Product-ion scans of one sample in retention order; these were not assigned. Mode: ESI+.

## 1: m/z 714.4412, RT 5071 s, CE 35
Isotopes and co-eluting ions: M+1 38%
	215.0793 / 137
	254.2451 / 208
	279.0586 / 194
	350.1089 / 518
	353.2996 / 253
	358.7272 / 145
	377.3303 / 162
	397.1429 / 191
	403.0349 / 149
	409.3992 / 194
	410.8398 / 260
	412.3287 / 300
	439.0011 / 164
	497.1500 / 165
	499.5145 / 271
	500.4519 / 200
	507.5756 / 146
	517.3375 / 499
	518.3982 / 1000
	523.2004 / 168
	553.6249 / 232
	555.4175 / 136
	568.1767 / 143
	585.3835 / 149
	599.1057 / 175
	623.4700 / 189
	625.7342 / 157
	641.5291 / 380
	644.2250 / 335
	645.9130 / 531
	662.5447 / 296
	663.7062 / 234
	679.3159 / 478
	679.9828 / 380
	696.4070 / 241
	697.4044 / 499

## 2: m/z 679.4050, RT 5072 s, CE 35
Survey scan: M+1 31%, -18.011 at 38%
	199.2537 / 52
	211.0495 / 88
	240.1403 / 95
	257.1909 / 79
	258.3057 / 55
	261.0274 / 52
	271.2885 / 129
	309.1984 / 150
	327.3016 / 145
	347.6583 / 66
	354.8169 / 57
	365.2601 / 117
	385.2264 / 70
	403.1943 / 96
	427.2535 / 87
	433.1688 / 83
	435.0616 / 71
	457.3342 / 77
	499.3571 / 205
	505.6828 / 53
	513.5359 / 52
	517.5797 / 417
	519.3681 / 214
	520.6149 / 256
	535.4963 / 145
	537.5438 / 121
	541.2663 / 80
	583.2880 / 69
	589.2397 / 71
	601.5854 / 57
	605.5421 / 163
	621.5270 / 122
	631.4764 / 56
	633.4074 / 139
	642.9774 / 76
	661.1954 / 1000

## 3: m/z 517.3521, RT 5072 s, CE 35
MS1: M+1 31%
	173.0814 / 31
	175.1198 / 102
	193.0282 / 330
	211.1596 / 413
	213.2458 / 38
	215.2664 / 66
	227.1012 / 33
	233.0093 / 41
	249.1950 / 30
	267.2782 / 141
	285.1437 / 74
	307.3466 / 81
	389.2506 / 51
	407.3881 / 139
	425.4639 / 154
	443.2048 / 90
	447.3395 / 31
	473.4723 / 32
	481.3639 / 95
	499.3830 / 1000

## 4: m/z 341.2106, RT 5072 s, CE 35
	121.0220 / 38
	135.1472 / 36
	137.0457 / 39
	149.0867 / 55
	203.0474 / 39
	217.1995 / 70
	231.1265 / 41
	243.1383 / 290
	245.1353 / 44
	247.2799 / 69
	259.1685 / 31
	305.2757 / 52
	323.2707 / 1000

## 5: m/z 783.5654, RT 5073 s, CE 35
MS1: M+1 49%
	275.2181 / 165
	300.9828 / 182
	304.1884 / 115
	356.4026 / 101
	383.2512 / 116
	408.2273 / 87
	414.9114 / 115
	419.1244 / 182
	460.5124 / 77
	463.5383 / 86
	467.5256 / 96
	493.4312 / 224
	501.6739 / 86
	503.3569 / 1000
	507.2925 / 67
	511.3753 / 76
	521.4521 / 435
	523.6931 / 82
	535.2011 / 110
	556.3895 / 78
	574.8124 / 84
	596.6544 / 103
	603.9377 / 96
	621.5632 / 97
	633.0663 / 182
	652.8417 / 115
	702.5071 / 213
	719.5522 / 149
	725.7323 / 77
	741.1945 / 96
	747.4398 / 227
	748.3125 / 139
	751.2752 / 115
	755.4091 / 68
	764.2973 / 279
	765.1630 / 379

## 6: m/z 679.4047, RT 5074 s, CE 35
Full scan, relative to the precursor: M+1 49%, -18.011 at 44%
	211.0952 / 88
	213.2236 / 38
	215.2127 / 71
	253.1948 / 39
	255.1513 / 35
	273.1467 / 49
	301.1867 / 47
	307.2007 / 65
	353.4208 / 41
	377.0945 / 55
	388.8748 / 39
	393.3831 / 47
	401.0366 / 52
	411.3759 / 61
	417.2997 / 34
	437.1743 / 48
	473.4468 / 34
	478.3144 / 61
	487.3938 / 48
	499.2037 / 116
	517.5029 / 400
	519.6216 / 121
	520.4152 / 45
	535.4277 / 64
	537.3386 / 113
	579.4790 / 40
	587.3863 / 49
	607.0285 / 70
	612.3334 / 40
	625.5032 / 145
	636.1697 / 48
	643.4245 / 222
	644.4277 / 42
	660.7514 / 248
	661.4538 / 1000
	662.1317 / 50

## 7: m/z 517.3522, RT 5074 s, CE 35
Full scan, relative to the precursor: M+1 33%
	157.0277 / 36
	175.1273 / 81
	193.0673 / 329
	211.1055 / 562
	215.1861 / 73
	227.2358 / 41
	233.1735 / 62
	249.2039 / 48
	255.2458 / 34
	267.1025 / 141
	273.3027 / 35
	285.1280 / 83
	289.1874 / 33
	307.2352 / 97
	331.2714 / 42
	389.3824 / 39
	407.3922 / 125
	425.3762 / 191
	443.3482 / 116
	481.2726 / 66
	499.4209 / 1000

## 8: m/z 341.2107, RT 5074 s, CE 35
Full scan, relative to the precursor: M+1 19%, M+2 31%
	121.0103 / 41
	137.0476 / 58
	149.0580 / 46
	203.0728 / 31
	217.0853 / 41
	243.1433 / 325
	245.1606 / 37
	247.1791 / 60
	259.1389 / 48
	305.2669 / 45
	323.2505 / 1000

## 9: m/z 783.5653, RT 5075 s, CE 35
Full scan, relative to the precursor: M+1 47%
	222.9273 / 77
	234.2460 / 57
	327.0281 / 118
	349.3094 / 73
	351.0534 / 77
	356.8055 / 82
	393.4665 / 174
	405.2383 / 105
	409.2762 / 102
	416.8616 / 106
	427.1277 / 73
	449.3537 / 57
	455.0266 / 143
	475.3510 / 199
	485.5082 / 85
	503.5704 / 1000
	521.3491 / 464
	527.3637 / 77
	535.0951 / 267
	541.0141 / 77
	543.7006 / 182
	553.2094 / 109
	571.2715 / 215
	603.5302 / 105
	611.2168 / 65
	629.5639 / 130
	651.1611 / 182
	653.4338 / 243
	670.4302 / 89
	673.5173 / 93
	702.4499 / 89
	718.9739 / 123
	719.6329 / 204
	723.6273 / 105
	746.9986 / 175
	765.3752 / 345

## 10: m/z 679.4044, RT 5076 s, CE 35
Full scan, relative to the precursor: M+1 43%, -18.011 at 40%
	208.8864 / 54
	217.1625 / 43
	226.0538 / 37
	229.0170 / 45
	267.2098 / 82
	271.1486 / 38
	307.2993 / 57
	309.2096 / 64
	319.1173 / 46
	336.9311 / 32
	353.0383 / 52
	355.2361 / 76
	411.4269 / 65
	427.2077 / 42
	433.3043 / 105
	451.1674 / 67
	499.5518 / 64
	501.7860 / 42
	516.8331 / 81
	517.4754 / 260
	519.3228 / 61
	520.6181 / 154
	565.3441 / 31
	576.4739 / 42
	579.4832 / 37
	615.6905 / 34
	619.2916 / 59
	625.2897 / 41
	643.2974 / 235
	646.0551 / 35
	661.2491 / 1000
	662.0711 / 40

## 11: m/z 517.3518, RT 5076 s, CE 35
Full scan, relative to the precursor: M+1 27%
	157.0506 / 38
	159.1188 / 34
	173.1570 / 40
	175.1358 / 98
	193.1100 / 334
	211.0592 / 494
	215.1517 / 80
	233.2075 / 36
	267.1505 / 170
	273.3119 / 36
	285.1790 / 49
	289.3541 / 54
	307.2220 / 59
	389.3184 / 48
	407.4116 / 128
	419.3827 / 31
	425.2889 / 134
	443.2977 / 123
	481.3942 / 62
	499.4334 / 1000

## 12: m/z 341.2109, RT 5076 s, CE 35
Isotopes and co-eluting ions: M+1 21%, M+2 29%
	120.9840 / 54
	135.0611 / 53
	137.0320 / 56
	149.0329 / 50
	177.1249 / 49
	217.1652 / 50
	231.2216 / 45
	243.1254 / 427
	245.1418 / 31
	259.1766 / 51
	299.1995 / 44
	305.1842 / 48
	323.2137 / 1000

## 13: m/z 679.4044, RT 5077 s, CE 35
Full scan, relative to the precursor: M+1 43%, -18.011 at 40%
	249.2859 / 54
	250.9555 / 98
	283.2285 / 57
	284.3074 / 47
	290.0939 / 77
	338.1865 / 171
	344.3090 / 49
	353.3854 / 68
	373.2712 / 49
	376.9721 / 55
	393.1148 / 87
	395.2771 / 57
	398.4672 / 177
	429.4717 / 47
	430.1780 / 68
	434.3377 / 104
	462.9272 / 49
	494.1786 / 135
	495.7045 / 71
	500.4904 / 133
	516.7335 / 66
	517.5275 / 125
	518.4081 / 465
	520.2639 / 87
	521.4592 / 81
	545.2225 / 47
	548.4567 / 68
	564.2638 / 134
	588.2512 / 99
	592.0305 / 55
	602.3065 / 133
	607.6026 / 93
	626.4072 / 171
	627.1982 / 147
	644.4929 / 605
	662.3904 / 1000

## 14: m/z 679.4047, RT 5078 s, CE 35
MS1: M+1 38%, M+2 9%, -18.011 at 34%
	191.0111 / 79
	204.0695 / 76
	235.0504 / 87
	242.0179 / 85
	279.0984 / 64
	290.3337 / 107
	307.2572 / 45
	314.2843 / 49
	324.1436 / 117
	338.2307 / 143
	353.4281 / 53
	362.3495 / 77
	427.2375 / 123
	451.6697 / 50
	470.5317 / 47
	500.3226 / 55
	513.0895 / 88
	516.3300 / 47
	517.3401 / 154
	518.4825 / 296
	520.6599 / 64
	535.2377 / 47
	553.6847 / 47
	588.7120 / 87
	591.3641 / 53
	596.5768 / 50
	602.5026 / 96
	617.9938 / 48
	621.6895 / 50
	623.4821 / 148
	626.5632 / 202
	644.0417 / 75
	644.6651 / 145
	661.6214 / 168
	662.3708 / 1000
	663.2405 / 65

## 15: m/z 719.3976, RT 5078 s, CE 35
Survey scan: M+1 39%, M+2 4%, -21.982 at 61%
	469.1832 / 265
	491.3032 / 1000
	492.3314 / 33

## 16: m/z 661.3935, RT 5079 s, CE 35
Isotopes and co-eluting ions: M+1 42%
	193.2161 / 58
	211.2153 / 168
	267.3348 / 59
	285.1893 / 150
	305.3458 / 92
	307.3367 / 105
	321.1272 / 61
	323.2831 / 54
	341.0962 / 96
	355.0865 / 176
	359.4456 / 61
	395.0662 / 53
	397.3208 / 56
	403.3696 / 81
	411.1395 / 185
	415.3502 / 56
	433.1534 / 112
	451.3113 / 53
	473.4227 / 80
	475.5375 / 55
	481.5886 / 74
	487.5030 / 90
	497.4105 / 73
	499.3909 / 497
	501.5147 / 65
	517.3616 / 405
	551.3244 / 71
	555.5479 / 64
	569.2923 / 119
	579.4429 / 86
	583.5144 / 63
	589.5150 / 57
	607.5498 / 297
	617.2089 / 54
	625.4919 / 398
	643.4238 / 1000

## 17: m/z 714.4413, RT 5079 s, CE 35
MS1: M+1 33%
	261.1051 / 409
	272.1695 / 236
	283.1636 / 164
	284.7786 / 508
	291.3634 / 1000
	307.3637 / 904
	323.1655 / 384
	393.1640 / 273
	394.1289 / 459
	397.3381 / 162
	438.9698 / 211
	470.1049 / 211
	482.9842 / 173
	485.2461 / 607
	487.8018 / 148
	499.7377 / 297
	504.0090 / 361
	510.2688 / 224
	519.4670 / 618
	520.4868 / 227
	525.4534 / 434
	560.1422 / 540
	564.5139 / 522
	572.1210 / 288
	594.6586 / 298
	628.2762 / 174
	633.5133 / 273
	639.0804 / 325
	643.1519 / 163
	659.2380 / 140
	660.5775 / 250
	663.1059 / 668
	674.6583 / 149
	681.2583 / 420
	687.2790 / 396
	697.8869 / 537

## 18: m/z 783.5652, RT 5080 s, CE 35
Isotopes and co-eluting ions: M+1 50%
	306.7994 / 32
	358.3419 / 108
	396.2796 / 65
	404.1746 / 51
	442.4514 / 38
	448.3106 / 44
	489.3551 / 73
	493.3408 / 89
	503.3251 / 67
	504.2997 / 86
	522.5024 / 181
	526.3748 / 40
	534.5353 / 43
	538.6961 / 46
	540.6439 / 68
	559.5018 / 79
	576.3198 / 41
	604.1658 / 95
	621.7104 / 46
	622.4020 / 1000
	646.7618 / 32
	651.7381 / 70
	695.2504 / 49
	710.0410 / 78
	765.5482 / 46
	766.5964 / 356

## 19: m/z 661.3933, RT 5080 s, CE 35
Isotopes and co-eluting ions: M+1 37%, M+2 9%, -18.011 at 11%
	211.0382 / 328
	237.1985 / 85
	251.2065 / 44
	267.2159 / 56
	275.2110 / 51
	283.0242 / 70
	285.1335 / 124
	301.1462 / 55
	307.1552 / 152
	319.2310 / 59
	323.2521 / 150
	329.3425 / 51
	341.2700 / 93
	355.2880 / 126
	385.2635 / 51
	405.2993 / 49
	407.4010 / 89
	411.1879 / 234
	415.2768 / 144
	425.4152 / 90
	433.2656 / 125
	443.2877 / 44
	489.5502 / 44
	498.8568 / 47
	499.4808 / 525
	515.4984 / 82
	517.4479 / 409
	533.3928 / 50
	569.3246 / 60
	579.4058 / 48
	587.4764 / 136
	607.4809 / 245
	613.6773 / 45
	625.3912 / 383
	642.8665 / 97
	643.4765 / 1000

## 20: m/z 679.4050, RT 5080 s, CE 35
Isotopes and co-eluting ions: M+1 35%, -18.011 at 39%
	209.1758 / 85
	210.8587 / 284
	263.0797 / 56
	308.3709 / 124
	310.3586 / 75
	313.0044 / 195
	331.2166 / 55
	346.3351 / 65
	347.1731 / 96
	351.1429 / 59
	404.2353 / 59
	427.4982 / 92
	430.3601 / 62
	434.2153 / 130
	436.4441 / 95
	443.2946 / 98
	470.2770 / 72
	480.1066 / 63
	485.4472 / 62
	490.2325 / 86
	500.5057 / 92
	517.5810 / 94
	518.3741 / 685
	535.3984 / 140
	552.4934 / 98
	568.4271 / 59
	570.2904 / 62
	584.3781 / 91
	592.5314 / 62
	607.6218 / 75
	608.2584 / 69
	626.2814 / 265
	644.4958 / 527
	652.5053 / 85
	660.9243 / 129
	662.2891 / 1000

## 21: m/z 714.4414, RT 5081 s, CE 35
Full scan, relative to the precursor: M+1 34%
	275.2987 / 302
	283.2646 / 604
	285.1614 / 353
	334.2982 / 492
	337.2274 / 317
	368.4020 / 461
	407.3580 / 508
	419.4196 / 606
	423.3267 / 270
	447.4609 / 382
	473.0944 / 558
	485.1536 / 459
	486.2800 / 616
	492.1705 / 270
	501.3413 / 482
	518.4109 / 880
	532.6800 / 367
	536.7864 / 540
	541.4625 / 285
	552.4666 / 588
	554.3928 / 349
	565.8018 / 364
	587.7024 / 429
	592.3065 / 571
	629.4891 / 286
	644.6802 / 286
	656.2943 / 1000
	657.5197 / 334
	663.0740 / 763
	670.0595 / 635
	672.6876 / 682
	673.5855 / 884
	687.3001 / 476
	688.3985 / 272
	698.5141 / 522
	699.5272 / 585

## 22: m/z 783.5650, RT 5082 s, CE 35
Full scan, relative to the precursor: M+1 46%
	339.1424 / 105
	353.0719 / 119
	379.6536 / 116
	390.1688 / 99
	395.8320 / 98
	415.3101 / 63
	425.4269 / 71
	444.4368 / 120
	447.1105 / 61
	448.3551 / 66
	480.8232 / 95
	483.1794 / 53
	499.3069 / 43
	503.2369 / 169
	504.3331 / 538
	512.6730 / 49
	521.2645 / 102
	522.4717 / 120
	536.4106 / 81
	541.2957 / 52
	570.1806 / 67
	582.5468 / 119
	604.2858 / 133
	612.4050 / 63
	622.2673 / 1000
	622.9955 / 130
	651.4012 / 203
	689.2086 / 91
	694.5379 / 62
	702.2106 / 123
	711.2922 / 46
	724.0711 / 151
	742.4572 / 63
	748.2391 / 82
	766.4224 / 129
	767.0430 / 52

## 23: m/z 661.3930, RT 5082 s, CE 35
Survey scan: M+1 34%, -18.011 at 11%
	193.1563 / 79
	209.0208 / 78
	211.0667 / 283
	215.2384 / 125
	235.2313 / 106
	255.3197 / 92
	267.1148 / 109
	285.2644 / 156
	289.2520 / 84
	297.1465 / 83
	307.3180 / 75
	323.1475 / 62
	337.2693 / 91
	341.2130 / 98
	355.2610 / 230
	359.3173 / 125
	375.3163 / 61
	377.3141 / 78
	411.3031 / 154
	415.4456 / 108
	433.3254 / 136
	451.2112 / 94
	499.4501 / 671
	517.4142 / 482
	519.0976 / 88
	531.2778 / 64
	569.2707 / 179
	571.2988 / 77
	579.3370 / 64
	583.2509 / 63
	601.5475 / 64
	607.4946 / 152
	613.3981 / 70
	625.3592 / 589
	642.6774 / 161
	643.4467 / 1000

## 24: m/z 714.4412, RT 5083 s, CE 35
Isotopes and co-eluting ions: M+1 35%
	237.0930 / 457
	252.1403 / 162
	267.2863 / 185
	268.0924 / 141
	269.2686 / 186
	298.1328 / 128
	309.0133 / 140
	322.7382 / 163
	340.3570 / 186
	345.0981 / 128
	349.2539 / 256
	394.1115 / 256
	453.3301 / 360
	470.3231 / 273
	485.2837 / 162
	501.5325 / 139
	517.3801 / 347
	519.3348 / 386
	525.1131 / 197
	528.1848 / 186
	537.3390 / 298
	545.5590 / 348
	550.5319 / 128
	555.3408 / 371
	572.7866 / 244
	614.5381 / 139
	623.5082 / 139
	628.6369 / 327
	630.3610 / 220
	644.4022 / 279
	663.3800 / 486
	679.8389 / 549
	681.2982 / 208
	696.9921 / 292
	698.0412 / 1000
	698.8334 / 850

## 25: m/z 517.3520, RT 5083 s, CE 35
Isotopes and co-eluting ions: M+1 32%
	158.1228 / 32
	175.1548 / 57
	193.1654 / 214
	194.1279 / 83
	211.0943 / 379
	212.1113 / 197
	215.2004 / 40
	249.1204 / 44
	250.2628 / 45
	267.1689 / 47
	268.3128 / 93
	271.0756 / 39
	286.1982 / 41
	308.3176 / 95
	390.4056 / 41
	408.4752 / 112
	425.5066 / 59
	426.4341 / 121
	444.4443 / 82
	482.2315 / 50
	500.3290 / 1000
	501.2912 / 33

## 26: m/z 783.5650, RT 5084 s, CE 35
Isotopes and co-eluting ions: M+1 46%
	369.3916 / 39
	416.3494 / 51
	418.8853 / 54
	451.2338 / 97
	493.2829 / 64
	503.4853 / 183
	504.1787 / 61
	530.3228 / 32
	601.4811 / 182
	604.3144 / 156
	622.3403 / 1000
	651.9426 / 110
	692.2780 / 54
	745.1247 / 36
	760.7504 / 50
	766.0842 / 115

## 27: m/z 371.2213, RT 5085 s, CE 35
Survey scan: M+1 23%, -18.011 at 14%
	132.9269 / 120
	139.1150 / 43
	160.9086 / 41
	165.1039 / 400
	166.8979 / 57
	174.9641 / 68
	176.9456 / 120
	179.0115 / 42
	184.1900 / 34
	191.1261 / 34
	192.9236 / 69
	199.1246 / 52
	203.0829 / 85
	205.0680 / 130
	214.9328 / 59
	221.2331 / 80
	231.0498 / 110
	239.1864 / 45
	247.2025 / 45
	253.2000 / 110
	271.0392 / 55
	281.3136 / 96
	283.1098 / 82
	294.2739 / 91
	301.0970 / 63
	313.3557 / 34
	315.3481 / 37
	325.0340 / 192
	327.0772 / 92
	328.8032 / 37
	330.0420 / 34
	335.3106 / 44
	343.2437 / 53
	353.2737 / 1000
	355.2235 / 342

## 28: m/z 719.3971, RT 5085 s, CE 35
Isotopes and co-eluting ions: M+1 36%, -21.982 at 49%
	469.3091 / 281
	491.3409 / 1000

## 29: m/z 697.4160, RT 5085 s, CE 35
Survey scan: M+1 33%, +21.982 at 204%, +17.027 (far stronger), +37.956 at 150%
	309.1100 / 166
	309.7699 / 203
	310.9533 / 239
	313.1014 / 354
	317.0802 / 209
	347.3397 / 253
	363.1778 / 123
	378.8450 / 139
	391.4368 / 131
	397.3988 / 137
	417.1387 / 138
	425.2904 / 289
	429.1832 / 168
	437.4425 / 268
	448.8819 / 224
	481.2394 / 159
	500.5737 / 195
	509.2401 / 118
	517.4655 / 188
	521.1741 / 138
	525.3998 / 164
	530.5120 / 145
	545.4698 / 159
	563.0618 / 397
	564.9947 / 375
	581.4612 / 210
	591.5027 / 368
	599.6540 / 1000
	601.1130 / 174
	609.5502 / 188
	637.4445 / 310
	645.5577 / 130
	665.7942 / 203
	675.5685 / 275
	678.6149 / 796
	679.4562 / 831

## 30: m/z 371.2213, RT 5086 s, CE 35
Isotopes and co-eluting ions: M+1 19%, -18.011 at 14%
	133.0101 / 154
	159.9172 / 86
	165.1511 / 225
	166.1892 / 56
	167.1286 / 74
	177.0137 / 54
	188.9461 / 120
	203.0758 / 157
	205.1158 / 168
	218.2191 / 76
	220.1560 / 43
	221.2156 / 318
	222.9953 / 81
	226.8391 / 92
	229.2566 / 46
	229.9047 / 36
	231.2135 / 159
	233.2402 / 52
	253.0325 / 35
	261.2297 / 48
	269.3129 / 135
	271.1572 / 57
	287.0627 / 41
	293.0706 / 81
	294.3225 / 43
	295.2344 / 69
	297.0396 / 271
	310.3821 / 59
	311.1913 / 65
	335.3215 / 106
	339.2960 / 129
	340.2060 / 46
	343.2177 / 113
	352.3409 / 47
	353.2258 / 1000
	355.2017 / 174

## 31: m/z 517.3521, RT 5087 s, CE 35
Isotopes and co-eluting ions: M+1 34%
	146.9556 / 31
	159.9882 / 31
	175.1593 / 105
	176.0908 / 60
	183.9005 / 47
	193.1155 / 302
	194.1274 / 111
	211.0628 / 489
	212.0454 / 279
	214.1606 / 34
	229.2078 / 42
	250.3120 / 33
	258.3250 / 39
	267.0915 / 134
	268.1785 / 61
	271.2425 / 105
	273.2960 / 39
	274.3426 / 53
	276.1465 / 43
	286.2546 / 40
	308.3181 / 40
	312.3602 / 40
	332.3440 / 33
	372.3557 / 35
	380.3116 / 34
	389.3965 / 32
	390.3706 / 91
	408.4756 / 157
	426.2988 / 166
	443.5414 / 49
	444.4539 / 209
	459.2342 / 90
	482.4507 / 192
	487.3781 / 59
	500.3687 / 1000
	501.1725 / 42

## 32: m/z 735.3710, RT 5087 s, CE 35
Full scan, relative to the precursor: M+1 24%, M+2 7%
	237.2945 / 193
	240.1802 / 144
	271.0380 / 245
	337.1083 / 100
	349.1410 / 152
	351.3355 / 150
	417.1457 / 221
	419.4316 / 105
	483.2764 / 127
	485.3014 / 243
	507.2706 / 551
	513.5819 / 113
	516.4653 / 105
	519.4610 / 402
	526.2295 / 105
	533.8775 / 255
	543.1352 / 96
	549.3082 / 255
	570.4451 / 189
	572.6528 / 464
	599.0569 / 190
	605.1941 / 166
	618.6243 / 283
	619.3035 / 111
	623.3456 / 224
	624.6015 / 185
	642.5146 / 348
	644.4261 / 140
	647.6296 / 171
	649.6318 / 227
	661.7814 / 171
	689.6340 / 211
	701.3771 / 400
	704.7812 / 123
	716.7744 / 414
	717.6111 / 1000

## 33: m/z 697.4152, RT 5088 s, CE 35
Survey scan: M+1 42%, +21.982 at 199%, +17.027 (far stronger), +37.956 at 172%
	271.1880 / 252
	279.1134 / 88
	317.0710 / 1000
	361.2782 / 127
	383.3755 / 154
	397.3448 / 286
	402.9715 / 140
	422.4574 / 148
	436.9063 / 86
	439.4753 / 222
	441.2889 / 138
	458.6932 / 176
	480.3002 / 184
	491.1780 / 203
	496.7112 / 111
	505.9956 / 106
	509.3129 / 378
	521.2531 / 207
	527.5046 / 133
	539.1501 / 105
	551.3828 / 143
	557.4471 / 138
	558.0760 / 101
	563.2237 / 111
	595.5814 / 296
	599.5639 / 385
	605.2237 / 165
	610.5461 / 121
	612.9982 / 313
	616.2247 / 129
	637.3780 / 110
	642.0861 / 83
	651.2082 / 203
	657.8538 / 181
	678.6907 / 634
	679.6700 / 140

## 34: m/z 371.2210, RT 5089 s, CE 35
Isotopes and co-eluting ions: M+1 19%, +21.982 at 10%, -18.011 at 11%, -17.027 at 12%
	133.1310 / 57
	151.0644 / 60
	165.0810 / 255
	167.1239 / 66
	176.8351 / 62
	191.0707 / 37
	221.1258 / 143
	225.1302 / 33
	226.9483 / 73
	229.1400 / 32
	231.1263 / 68
	257.2505 / 32
	272.1819 / 32
	285.3311 / 48
	289.2477 / 35
	297.2402 / 85
	313.1602 / 41
	328.2058 / 36
	335.3302 / 89
	339.3148 / 53
	352.4356 / 172
	353.2655 / 1000
	355.1067 / 205

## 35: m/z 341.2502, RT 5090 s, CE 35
	120.9952 / 49
	135.0146 / 44
	137.0374 / 54
	149.0222 / 57
	203.1286 / 33
	217.1497 / 52
	241.1887 / 49
	243.1811 / 514
	247.2471 / 67
	259.0912 / 51
	299.2069 / 32
	323.2352 / 1000

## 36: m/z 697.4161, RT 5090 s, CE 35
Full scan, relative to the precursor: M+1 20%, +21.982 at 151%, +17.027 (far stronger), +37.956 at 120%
	316.3065 / 228
	317.1490 / 732
	327.2335 / 918
	341.3860 / 416
	351.2579 / 532
	374.9714 / 206
	391.3796 / 253
	403.1427 / 217
	405.3548 / 354
	415.1911 / 303
	431.4894 / 228
	435.3162 / 316
	449.3282 / 266
	451.3751 / 215
	463.7537 / 367
	465.1393 / 328
	483.1387 / 430
	505.0750 / 648
	515.6055 / 242
	523.3048 / 332
	527.8334 / 366
	539.5869 / 303
	567.1736 / 267
	584.9672 / 418
	593.3072 / 901
	599.5782 / 979
	603.4268 / 493
	611.3580 / 1000
	637.3333 / 522
	639.4049 / 235
	644.6674 / 253
	659.0884 / 328
	666.1751 / 379
	678.9570 / 907
	679.9964 / 262
	680.6044 / 216

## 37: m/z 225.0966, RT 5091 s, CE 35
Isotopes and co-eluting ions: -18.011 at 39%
	99.0436 / 46
	104.9145 / 70
	133.0511 / 33
	134.9820 / 37
	147.1367 / 141
	149.1117 / 31
	151.1735 / 60
	165.0916 / 116
	167.1403 / 74
	179.0850 / 69
	183.0589 / 221
	183.9871 / 623
	189.1625 / 150
	193.0462 / 55
	195.0757 / 44
	197.0156 / 200
	201.9821 / 49
	207.1687 / 1000
	208.2311 / 141
	208.9394 / 90

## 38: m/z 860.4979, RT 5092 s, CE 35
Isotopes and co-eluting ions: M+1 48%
	260.9850 / 46
	285.1099 / 33
	307.2153 / 42
	383.2351 / 39
	409.2043 / 56
	483.4656 / 41
	501.4521 / 1000
	567.4118 / 44
	591.6558 / 31
	609.3981 / 93
	640.0692 / 36
	645.3116 / 492
	663.4401 / 165
	673.9020 / 57
	687.2654 / 51
	800.6107 / 86
	823.4246 / 74
	833.7493 / 48
	842.3947 / 110

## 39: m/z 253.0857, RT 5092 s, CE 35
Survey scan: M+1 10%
	102.8890 / 38
	104.8609 / 48
	128.8912 / 146
	137.1418 / 36
	147.1468 / 33
	151.0453 / 1000
	166.8393 / 38
	175.1296 / 51
	179.0831 / 73
	182.1333 / 30
	183.1668 / 32
	185.0514 / 83
	195.0883 / 50
	197.0176 / 84
	203.0271 / 35
	207.2146 / 68
	210.9800 / 47
	217.0648 / 34
	225.1340 / 189
	235.0051 / 327
	238.1224 / 329
	243.7323 / 34

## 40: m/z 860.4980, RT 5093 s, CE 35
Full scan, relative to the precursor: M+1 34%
	465.6794 / 33
	483.3369 / 84
	501.4255 / 1000
	645.4019 / 526
	663.3394 / 89
	806.8517 / 32

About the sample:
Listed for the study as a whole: Petroselinum crispum, blank sample
MS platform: LTQ-FT (Thermo Fisher Scientific)
Run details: organism: Petroselinum crispum; cultivar: Paramount; treatment: greenhouse grown, 34S labeled; tissue: shoot
Dataset: LC-MS analysis of parsley
